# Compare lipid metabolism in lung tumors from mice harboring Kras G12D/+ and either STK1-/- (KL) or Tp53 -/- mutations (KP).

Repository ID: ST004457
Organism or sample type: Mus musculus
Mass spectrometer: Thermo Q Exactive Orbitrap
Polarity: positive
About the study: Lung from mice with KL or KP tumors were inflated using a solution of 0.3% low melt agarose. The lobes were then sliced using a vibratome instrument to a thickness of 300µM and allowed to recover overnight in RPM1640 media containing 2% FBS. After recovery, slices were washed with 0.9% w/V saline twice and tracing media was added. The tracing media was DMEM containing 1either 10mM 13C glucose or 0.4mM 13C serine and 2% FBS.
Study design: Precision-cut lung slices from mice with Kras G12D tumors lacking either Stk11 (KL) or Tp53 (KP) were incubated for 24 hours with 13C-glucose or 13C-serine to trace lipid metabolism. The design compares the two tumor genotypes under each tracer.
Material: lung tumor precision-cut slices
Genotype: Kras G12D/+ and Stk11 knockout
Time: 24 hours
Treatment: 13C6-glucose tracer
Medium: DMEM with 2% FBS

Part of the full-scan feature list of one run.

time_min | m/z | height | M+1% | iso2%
7.44 | 466.333 | 1.1e6 | - | -
7.44 | 316.296 | 1.1e6 | 24 | -
7.45 | 285.242 | 7.4e6 | 19 | 4
7.45 | 303.253 | 5.2e6 | 18 | 5
7.45 | 555.388 | 2.2e6 | 26 | -
7.45 | 680.450 | 1.0e6 | 62 | -
7.46 | 325.235 | 1.5e6 | 26 | -
7.46 | 479.285 | 1.2e6 | 21 | -
7.47 | 480.308 | 7.5e6 | 28 | 5
7.47 | 476.275 | 3.9e6 | 20 | 4
7.47 | 328.245 | 1.6e6 | 25 | -
7.47 | 483.319 | 1.4e6 | 21 | -
7.48 | 409.331 | 5.4e6 | 24 | 3
7.49 | 570.355 | 2.7e6 | 32 | 6
7.49 | 504.308 | 2.2e6 | 26 | 9
7.50 | 309.349 | 3.2e6 | 17 | -
7.51 | 302.305 | 6.6e6 | 20 | 4
7.52 | 636.423 | 4.8e6 | 35 | 8
7.52 | 275.258 | 1.5e6 | 18 | -
7.55 | 462.297 | 2.4e6 | 25 | -
7.55 | 430.331 | 1.1e6 | 30 | -
7.56 | 360.362 | 1.5e6 | 28 | -
7.57 | 352.321 | 2.5e6 | 23 | -
7.57 | 572.371 | 1.9e6 | 38 | 11
7.57 | 527.385 | 1.0e6 | 30 | 15
7.58 | 344.261 | 2.1e6 | 21 | -
7.58 | 716.447 | 1.4e6 | 36 | 12
7.58 | 694.465 | 8.5e6 | 37 | 8
7.58 | 638.439 | 1.9e6 | 40 | -
7.58 | 414.357 | 1.1e6 | 27 | -
7.59 | 515.387 | 6.8e6 | 25 | 4
7.59 | 547.347 | 6.2e6 | 25 | -
7.59 | 560.311 | 2.2e6 | 32 | 10
7.59 | 581.403 | 1.6e6 | 25 | -
7.61 | 435.347 | 1.3e6 | 31 | -
7.62 | 417.336 | 4.0e6 | 27 | 4
7.62 | 399.326 | 1.5e6 | 28 | -
7.66 | 510.355 | 1.2e7 | 27 | 5
7.66 | 513.365 | 1.1e6 | 20 | -
7.67 | 483.318 | 7.4e6 | 21 | 6
